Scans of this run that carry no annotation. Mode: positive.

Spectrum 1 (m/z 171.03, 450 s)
Strong: 148.0185 / 130.0080 / 120.0237 / 97.0077
Medium: 78.9972
Weak: 102.0130

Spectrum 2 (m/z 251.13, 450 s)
Strong: 222.9614
Medium: 240.9718 / 178.9713
Weak: 194.9661 / 111.0054

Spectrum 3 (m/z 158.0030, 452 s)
Strong: 125.0024 / 106.9919 / 97.0076
Medium: 78.9972
Weak: 158.0028 / 148.0184

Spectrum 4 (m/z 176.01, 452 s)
Strong: 125.0026 / 106.9920
Medium: 176.0135 / 166.0292 / 158.0030 / 148.0186 / 97.0077
Weak: 138.0341 / 130.0079 / 78.9972

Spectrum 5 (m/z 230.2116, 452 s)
Strong: 195.1745 / 177.1640 / 135.1169 / 121.1013 / 97.1013 / 95.0856 / 83.0857
Medium: 212.2012 / 139.1119 / 125.0963 / 109.1014 / 107.0856 / 97.0649 / 81.0701

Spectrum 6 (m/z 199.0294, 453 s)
Strong: 158.0029 / 125.0024 / 106.9919
Medium: 176.0134 / 97.0076
Weak: 148.0185 / 130.0078 / 78.9971

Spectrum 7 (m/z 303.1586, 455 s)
Strong: 303.1584 / 285.1486 / 247.0966 / 187.0755
Medium: 267.1380 / 243.1381 / 225.1277 / 217.0865 / 205.0860 / 201.0914 / 180.1020 / 169.0497 / 159.0810 / 151.0392

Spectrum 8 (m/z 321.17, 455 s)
Strong: 321.1683 / 303.1584
Medium: 285.1486 / 275.1647 / 261.1486 / 257.1537 / 243.1377 / 161.0966 / 157.1011 / 155.1066 / 133.1015 / 119.0860 / 107.0856 / 95.0855

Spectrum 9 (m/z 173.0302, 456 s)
Strong: 150.0142 / 122.0193
Medium: 132.0036 / 99.0033
Weak: 173.0302 / 145.0354 / 97.0077

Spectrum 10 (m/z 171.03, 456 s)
Strong: 148.0185 / 130.0080 / 120.0236 / 97.0077
Medium: 78.9972
Weak: 102.0130

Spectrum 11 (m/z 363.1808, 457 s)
Strong: 363.1793 / 345.1701
Medium: 327.1588 / 317.1748 / 299.1642 / 159.1172 / 157.1013 / 147.0807 / 145.1013 / 143.0861 / 119.0857 / 109.0649 / 105.0701 / 95.0493

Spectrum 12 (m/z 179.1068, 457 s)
Strong: 179.1069 / 161.0964 / 133.1013
Medium: 121.0650 / 119.0856 / 107.0857 / 105.0701 / 93.0700
Weak: 156.0005 / 151.1118 / 138.0340 / 137.0602 / 128.9509 / 91.0543

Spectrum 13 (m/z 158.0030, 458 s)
Strong: 125.0024 / 106.9918 / 97.0076
Medium: 78.9971
Weak: 148.0184 / 130.0077

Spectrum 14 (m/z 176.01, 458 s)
Strong: 125.0025 / 106.9920
Medium: 176.0135 / 166.0292 / 158.0030 / 148.0185 / 97.0077
Weak: 138.0341 / 130.0079 / 78.9972

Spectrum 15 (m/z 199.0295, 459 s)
Strong: 158.0029 / 125.0025 / 106.9919
Medium: 176.0134 / 97.0076
Weak: 148.0185 / 130.0078 / 78.9972

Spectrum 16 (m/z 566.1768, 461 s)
Strong: 438.2645
Medium: 566.1776
Weak: 420.2551 / 372.3261 / 358.2974 / 345.9121 / 269.0570 / 237.1652 / 201.2489 / 173.1311 / 135.0806 / 123.0806 / 119.0859 / 109.0650

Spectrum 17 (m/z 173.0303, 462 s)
Strong: 150.0142 / 122.0193
Medium: 132.0036 / 99.0033
Weak: 173.0302 / 145.0353 / 97.0077

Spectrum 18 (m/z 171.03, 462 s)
Strong: 148.0186 / 130.0080 / 120.0237 / 97.0077
Medium: 78.9972
Weak: 102.0130

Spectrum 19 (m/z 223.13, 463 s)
Strong: 178.9714
Medium: 199.9968 / 194.9662 / 176.9808
Weak: 223.1330 / 196.9819 / 194.9913 / 181.1226 / 166.9715 / 165.0910 / 163.1120 / 121.1014 / 97.0286 / 95.0856

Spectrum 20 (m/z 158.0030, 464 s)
Strong: 125.0024 / 106.9918 / 97.0075
Medium: 78.9971
Weak: 148.0184 / 130.0077

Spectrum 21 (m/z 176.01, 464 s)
Strong: 125.0026 / 106.9920
Medium: 176.0135 / 166.0292 / 158.0030 / 148.0185 / 97.0077
Weak: 138.0341 / 130.0079 / 78.9972

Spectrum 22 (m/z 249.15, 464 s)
Strong: 249.1485 / 231.1383 / 151.0756 / 137.0599
Medium: 189.0912 / 184.9693 / 123.0442 / 121.1013 / 107.0856
Weak: 203.1432 / 189.1272 / 185.1326 / 175.1124 / 111.0442

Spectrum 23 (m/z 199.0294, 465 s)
Strong: 158.0029 / 125.0024 / 106.9919
Medium: 176.0133 / 97.0076
Weak: 148.0184 / 130.0077 / 78.9971

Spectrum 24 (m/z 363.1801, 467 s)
Strong: 363.1789 / 339.9062
Medium: 345.1692 / 331.1530 / 317.1782 / 311.9100 / 299.1640 / 235.0874 / 171.1170 / 161.0962 / 157.1012 / 107.0856 / 105.0701 / 81.0701

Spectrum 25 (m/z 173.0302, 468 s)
Strong: 150.0141 / 122.0192
Medium: 132.0035 / 99.0032
Weak: 173.0301 / 145.0352 / 97.0076

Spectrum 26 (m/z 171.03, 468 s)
Strong: 148.0185 / 130.0080 / 120.0236 / 97.0077
Medium: 78.9972
Weak: 102.0130

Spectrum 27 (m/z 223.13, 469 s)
Strong: 178.9713
Medium: 199.9967 / 194.9662 / 176.9808
Weak: 223.1325 / 205.0863 / 196.9818 / 194.9912 / 184.9818 / 166.9714 / 163.1119 / 150.9762 / 149.0234

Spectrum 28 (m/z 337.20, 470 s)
Strong: 291.1379
Medium: 337.2003 / 296.1434 / 273.1270 / 235.1329 / 151.0757
Weak: 319.1902 / 314.1536 / 207.1379 / 175.1119 / 133.1010 / 109.0652 / 107.0857 / 97.0286

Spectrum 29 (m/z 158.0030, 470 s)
Strong: 125.0025 / 106.9919 / 97.0076
Medium: 78.9972
Weak: 158.0029 / 148.0185

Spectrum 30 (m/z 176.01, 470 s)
Strong: 125.0026 / 106.9920
Medium: 176.0135 / 166.0292 / 158.0030 / 148.0185 / 97.0077
Weak: 138.0341 / 130.0079 / 78.9972

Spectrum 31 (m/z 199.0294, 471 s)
Strong: 158.0029 / 125.0024 / 106.9919
Medium: 176.0133 / 97.0076
Weak: 148.0184 / 130.0078 / 78.9971

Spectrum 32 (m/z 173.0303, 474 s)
Strong: 150.0142 / 122.0193
Medium: 132.0036 / 99.0033
Weak: 173.0302 / 145.0353 / 97.0076

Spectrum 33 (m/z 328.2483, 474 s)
Strong: 328.2486 / 176.1284 / 158.1178 / 140.1071
Medium: 311.2215 / 304.9417 / 141.0912 / 123.0805 / 98.0966 / 95.0856 / 81.0702
Weak: 322.9526 / 99.0805 / 98.0601

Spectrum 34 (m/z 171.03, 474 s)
Strong: 148.0186 / 130.0080 / 120.0237 / 97.0077
Medium: 78.9972
Weak: 102.0131

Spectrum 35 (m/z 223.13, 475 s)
Strong: 149.0235
Medium: 178.9713
Weak: 199.9966 / 194.9663 / 176.9808

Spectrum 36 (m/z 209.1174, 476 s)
Strong: 209.1172 / 191.1069 / 163.1120
Medium: 194.9660 / 185.9694 / 177.0912 / 167.1071 / 163.0392 / 149.0964 / 135.0809 / 131.0859 / 123.0807 / 107.0856 / 84.9599

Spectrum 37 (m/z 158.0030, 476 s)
Strong: 125.0024 / 106.9919 / 97.0076
Medium: 78.9972
Weak: 158.0029 / 148.0184

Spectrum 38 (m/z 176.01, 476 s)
Strong: 125.0026 / 106.9920
Medium: 176.0136 / 166.0293 / 158.0031 / 148.0186 / 97.0077
Weak: 138.0342 / 130.0088 / 78.9973

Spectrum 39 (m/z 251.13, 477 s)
Strong: 222.9615
Medium: 240.9719 / 178.9714
Weak: 194.9662 / 166.9714

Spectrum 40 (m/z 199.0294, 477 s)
Strong: 158.0029 / 125.0025 / 106.9919
Medium: 176.0134 / 97.0076
Weak: 148.0185 / 130.0078 / 78.9972

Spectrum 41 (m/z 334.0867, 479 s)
Strong: 285.0911 / 267.0803 / 229.0291 / 211.0185 / 201.0343
Medium: 317.1752 / 311.0700 / 293.9668 / 255.0081 / 249.9782 / 183.0232 / 172.9558 / 146.0603 / 105.0337

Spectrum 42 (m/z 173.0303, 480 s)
Strong: 150.0143 / 122.0193
Medium: 132.0036 / 99.0033
Weak: 173.0302 / 145.0354 / 97.0077

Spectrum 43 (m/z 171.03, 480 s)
Strong: 148.0186 / 130.0081 / 120.0237 / 97.0077
Medium: 78.9973
Weak: 102.0130

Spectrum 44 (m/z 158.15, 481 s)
Strong: 125.0024 / 106.9919 / 97.0076
Medium: 78.9972
Weak: 148.0184 / 130.0077

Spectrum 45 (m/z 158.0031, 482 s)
Strong: 125.0024 / 106.9919 / 97.0076
Medium: 78.9972
Weak: 158.0029 / 148.0184 / 130.0078

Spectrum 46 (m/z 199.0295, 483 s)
Strong: 158.0029 / 125.0025 / 106.9919
Medium: 176.0134 / 97.0076
Weak: 158.1540 / 148.0185 / 130.0078 / 78.9972

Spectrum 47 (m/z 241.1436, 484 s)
Strong: 241.1427 / 223.1330 / 222.9614 / 212.9325 / 205.1227 / 181.1226 / 163.1120 / 135.1169 / 125.0963 / 121.1013 / 107.0856
Medium: 177.1280 / 165.0913 / 95.0857

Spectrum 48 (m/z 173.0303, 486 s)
Strong: 150.0142 / 122.0193
Medium: 132.0036 / 99.0033
Weak: 173.0302 / 145.0353 / 97.0076

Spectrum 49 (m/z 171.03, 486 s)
Strong: 148.0186 / 130.0080 / 120.0237 / 97.0077
Medium: 78.9972
Weak: 102.0130

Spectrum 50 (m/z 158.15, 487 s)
Strong: 125.0024 / 106.9918 / 97.0075
Medium: 78.9971
Weak: 158.1539 / 148.0184 / 130.0077

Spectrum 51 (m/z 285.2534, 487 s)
Strong: 198.1490 / 170.1542
Medium: 285.2532 / 88.1122
Weak: 267.2429 / 262.0244 / 229.0095 / 197.1651 / 123.1168 / 107.0858 / 95.0856 / 93.0701 / 85.0651 / 81.0701

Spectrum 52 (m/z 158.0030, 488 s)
Strong: 125.0024 / 106.9919 / 97.0076
Medium: 78.9972
Weak: 158.0029 / 148.0184 / 130.0077

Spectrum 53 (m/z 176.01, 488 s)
Strong: 125.0026 / 106.9920
Medium: 176.0136 / 166.0293 / 158.0031 / 148.0186 / 97.0077
Weak: 138.0343 / 130.0080 / 78.9972

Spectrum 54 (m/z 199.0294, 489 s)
Strong: 158.0029 / 125.0024 / 106.9919
Medium: 176.0134 / 97.0076
Weak: 148.0185 / 130.0078 / 78.9971

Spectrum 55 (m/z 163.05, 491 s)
Strong: 163.0461 / 140.0300
Medium: 138.0344 / 122.0194
Weak: 139.9856 / 97.0077

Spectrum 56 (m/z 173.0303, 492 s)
Strong: 150.0142 / 122.0193
Medium: 132.0036 / 99.0033
Weak: 173.0302 / 145.0353 / 97.0077

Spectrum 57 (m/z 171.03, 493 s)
Strong: 148.0186 / 130.0080 / 120.0237 / 97.0077
Medium: 78.9972
Weak: 102.0130

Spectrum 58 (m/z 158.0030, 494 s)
Strong: 125.0024 / 106.9919 / 97.0076
Medium: 78.9972
Weak: 158.0029 / 148.0184 / 130.0078

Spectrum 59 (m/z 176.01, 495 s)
Strong: 125.0026 / 106.9920
Medium: 176.0135 / 166.0292 / 158.0031 / 148.0185 / 97.0077
Weak: 138.0342 / 130.0080 / 78.9972

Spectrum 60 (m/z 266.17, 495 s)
Strong: 266.1727
Medium: 242.9674 / 224.9565 / 214.9726 / 196.9619
Weak: 237.9886 / 224.9276 / 222.9610 / 194.9663 / 186.9777 / 168.9666

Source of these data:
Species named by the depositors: Pseudonitzschia
Instrument: Q-Exactive
Material: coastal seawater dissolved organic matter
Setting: coastal seawater site
Extract: unfiltered
Data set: Pseudonitzschia Metabolomes
